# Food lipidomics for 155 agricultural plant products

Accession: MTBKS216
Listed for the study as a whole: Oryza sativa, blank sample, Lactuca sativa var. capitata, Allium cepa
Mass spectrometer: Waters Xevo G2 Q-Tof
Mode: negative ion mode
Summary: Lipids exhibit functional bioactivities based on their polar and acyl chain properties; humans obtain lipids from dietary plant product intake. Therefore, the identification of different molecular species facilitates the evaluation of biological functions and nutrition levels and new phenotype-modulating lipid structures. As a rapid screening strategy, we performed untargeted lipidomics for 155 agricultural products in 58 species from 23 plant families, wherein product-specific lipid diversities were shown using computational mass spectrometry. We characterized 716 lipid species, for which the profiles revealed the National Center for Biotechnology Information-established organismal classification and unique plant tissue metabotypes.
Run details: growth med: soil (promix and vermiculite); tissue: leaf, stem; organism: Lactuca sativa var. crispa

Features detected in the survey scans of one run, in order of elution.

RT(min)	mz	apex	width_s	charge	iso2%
1.45	696.465	1.6e2	2	-	-
1.46	197.806	5.0e2	4	-	-
1.46	257.816	4.2e2	2	-	-
1.46	320.718	3.0e2	5	-	-
1.46	162.839	2.6e2	4	-	-
1.46	142.883	1.9e2	1	-	-
1.46	671.467	3.6e2	5	1	-
1.48	577.300	3.9e2	4	-	-
1.48	158.975	4.1e2	2	-	-
1.48	252.994	2.0e2	3	-	-
1.48	178.980	1.6e2	1	-	-
1.49	561.315	6.8e2	2	-	-
1.49	277.219	4.4e2	3	-	-
1.49	481.256	2.3e2	3	-	-
1.49	515.305	1.7e2	2	-	-
1.49	613.231	1.6e2	4	-	-
1.49	144.883	2.0e2	4	-	-
1.50	123.054	3.2e2	3	-	-
1.50	669.448	2.0e2	2	-	-
1.50	611.289	2.0e2	2	-	-
1.50	180.840	6.7e2	2	-	-
1.50	550.288	6.2e2	4	-	-
1.50	253.089	2.9e2	3	-	-
1.50	106.037	2.6e2	4	-	-
1.50	132.871	2.1e2	2	-	-
1.50	160.842	2.0e2	2	-	-
1.50	674.159	1.9e2	3	-	-
1.51	206.968	5.5e2	2	-	-
1.51	638.173	4.5e2	3	-	-
1.51	255.824	2.5e2	2	-	-
1.51	507.266	3.5e2	2	-	-
1.52	195.814	2.7e2	2	-	-
1.52	693.453	2.3e2	3	-	-
1.53	320.717	3.9e2	2	-	-
1.53	257.822	2.5e2	4	-	-
1.53	101.935	2.1e2	3	-	-
1.54	639.176	3.7e2	2	-	-
1.54	666.063	3.7e2	2	1	-
1.54	210.949	4.8e2	2	-	-
1.55	341.048	2.0e2	3	-	-
1.55	552.277	2.0e2	3	-	-
1.55	137.009	2.9e2	2	-	-
1.55	160.843	2.3e2	5	-	-
1.55	194.085	2.1e2	1	-	-
1.56	577.312	4.2e2	2	-	-
1.56	322.708	2.0e2	2	-	-
1.56	100.933	5.3e2	11	-	-
1.56	220.849	2.5e2	2	-	-
1.56	674.147	2.4e2	2	-	-
1.56	159.978	2.2e2	3	-	-
1.57	598.321	2.4e2	4	-	-
1.58	573.332	1.9e2	4	-	-
1.58	515.322	1.8e2	3	-	-
1.59	285.242	5.9e2	4	-	-
1.59	141.867	1.8e2	3	-	-
1.60	277.216	6.0e2	5	-	-
1.61	564.328	5.4e2	2	-	-
1.61	638.177	5.0e2	2	1	-
1.61	199.806	1.8e2	4	-	-
1.62	255.823	2.7e2	2	-	-
1.62	693.454	3.2e2	4	-	-
1.62	178.983	1.8e2	3	-	-
1.62	723.379	1.7e2	3	-	-
1.63	158.979	4.3e2	2	-	-
1.64	666.057	4.9e2	3	-	-
1.64	564.335	4.4e2	2	-	-
1.64	123.058	2.5e2	2	-	-
1.65	146.963	2.0e2	1	-	-
1.65	109.042	5.2e2	2	-	-
1.65	199.803	2.4e2	3	-	-
1.65	447.250	2.4e2	3	-	-
1.65	127.050	1.7e2	2	-	-
1.66	109.038	5.8e2	5	-	-
1.66	210.951	4.5e2	3	-	-
1.66	137.008	2.8e2	5	-	-
1.66	322.708	2.0e2	2	-	-
1.66	671.465	4.7e2	2	-	-
1.66	162.837	3.4e2	2	-	-
1.67	666.067	5.4e2	3	-	-
1.67	669.446	2.0e2	2	-	-
1.67	158.974	3.6e2	1	-	-
1.67	197.808	2.6e2	2	-	-
1.67	223.842	1.7e2	3	-	-
1.68	667.059	1.8e2	3	-	-
1.68	303.941	3.3e2	2	-	-
1.69	160.845	2.5e2	1	-	-
1.69	100.934	4.9e2	9	-	-
1.69	324.715	2.3e2	2	-	-
1.70	221.840	7.2e2	7	-	-
1.70	195.812	2.5e2	2	-	-
1.70	666.063	2.1e2	2	-	-
1.71	116.926	4.5e2	2	-	-
1.71	693.451	3.4e2	3	-	-
1.71	322.718	2.9e2	3	-	-
1.71	106.040	1.6e2	1	-	-
1.71	261.894	2.1e2	1	-	-
1.72	137.010	2.1e2	7	-	-
1.72	158.977	4.6e2	4	-	-
1.73	197.806	3.1e2	1	-	-
1.73	142.883	3.0e2	3	-	-
1.73	160.846	4.2e2	2	-	-
1.73	257.823	3.1e2	3	-	-
1.73	158.973	5.6e2	3	-	-
1.74	297.867	2.2e2	2	-	-
1.75	199.808	2.3e2	4	-	-
1.75	695.465	4.2e2	6	-	-
1.76	144.883	2.3e2	2	-	-
1.76	339.202	4.3e2	2	-	-
1.76	434.035	2.1e2	5	-	-
1.76	195.816	1.7e2	4	-	-
1.77	492.049	2.3e2	5	-	-
1.77	255.826	2.0e2	5	-	-
1.78	162.839	3.6e2	5	-	-
1.80	622.352	3.0e2	2	-	-
1.82	210.944	1.9e2	6	-	-
1.82	693.457	2.7e2	2	-	-
1.83	158.973	2.9e2	2	-	-
1.83	869.472	1.9e2	2	-	-
1.84	178.975	1.7e2	5	-	-
1.84	716.384	3.3e2	1	-	-
1.84	271.189	2.3e2	1	-	-
1.85	320.711	4.3e2	3	-	-
1.85	257.819	2.7e2	2	-	-
1.85	263.892	1.7e2	1	-	-
1.85	109.043	5.5e2	5	-	-
1.85	197.808	3.8e2	9	-	-
1.86	695.458	3.1e2	1	-	-
1.86	182.839	2.6e2	2	-	-
1.86	671.464	4.4e2	5	-	-
1.86	160.842	2.3e2	2	-	-
1.87	578.324	2.1e2	2	-	-
1.88	261.892	4.0e2	3	-	-
1.89	515.330	2.2e2	4	-	-
1.89	210.950	2.1e2	3	-	-
1.90	693.448	4.1e2	5	-	-
1.90	158.976	4.5e2	2	-	-
1.90	197.812	3.8e2	2	-	-
1.90	223.841	2.0e2	2	-	-
1.90	123.055	1.8e2	2	-	-
1.91	162.840	2.7e2	1	-	-
1.91	136.051	1.9e2	2	-	-
1.92	221.842	6.3e2	3	-	-
1.93	257.820	2.1e2	2	-	-
1.93	453.287	3.2e2	4	-	-
1.93	320.712	2.7e2	3	-	-
1.93	180.838	6.6e2	3	-	-
1.94	540.337	7.1e2	2	-	-
1.94	261.897	2.6e2	2	-	-
1.95	671.463	5.3e2	3	-	-
1.95	255.821	2.8e2	4	-	-
1.95	134.033	1.8e2	3	-	-
1.95	134.864	3.7e2	2	-	-
1.95	144.881	2.5e2	2	-	-
1.95	669.449	1.8e2	2	-	-
1.95	123.057	1.7e2	4	-	-
1.96	476.131	2.1e2	1	-	-
1.97	697.478	1.8e2	2	-	-
1.98	324.719	2.0e2	2	-	-
1.99	671.478	2.8e2	4	-	-
1.99	106.042	2.2e2	3	-	-
1.99	746.460	1.9e2	2	-	-
2.00	257.817	3.4e2	2	-	-
2.00	696.460	2.1e2	2	-	-
2.00	322.716	4.8e2	2	-	-
2.00	669.461	3.1e2	1	-	-
2.00	144.926	1.9e2	1	-	-
2.01	663.425	2.7e2	2	1	-
2.01	134.036	2.0e2	3	-	-
2.01	691.446	1.8e2	3	-	-
2.02	197.801	3.4e2	3	-	-
2.02	199.807	1.7e2	2	-	-
2.03	255.827	4.0e2	3	-	-
2.03	148.046	1.8e2	2	-	-
2.04	158.975	5.2e2	11	-	-
2.04	696.466	1.8e2	4	-	-
2.05	144.882	2.1e2	6	-	-
2.05	197.813	5.5e2	3	-	-
2.05	671.467	5.5e2	5	-	-
2.05	320.716	2.6e2	1	-	-
2.06	695.463	4.4e2	3	-	-
2.06	915.488	6.7e2	4	1	-
2.06	725.435	2.1e2	3	-	-
2.07	221.845	5.4e2	2	-	-
2.07	257.821	4.3e2	6	-	-
2.07	869.489	3.6e2	2	-	-
2.07	718.446	2.7e2	3	-	-
2.07	263.889	2.4e2	2	-	-
2.08	109.041	6.3e2	3	-	-
2.08	655.208	3.0e2	2	-	-
2.08	162.841	2.6e2	4	-	-
2.09	669.445	1.6e2	2	-	-
2.09	821.498	1.7e2	2	-	-
2.10	255.818	3.6e2	4	-	-
2.10	261.893	3.0e2	3	-	-
2.10	130.040	2.0e2	2	-	-
2.10	223.840	3.0e2	2	-	-
2.11	537.325	1.9e2	2	-	-
2.11	160.840	2.4e2	4	-	-
2.11	210.954	2.3e2	4	-	-
2.11	869.478	2.0e2	2	-	-
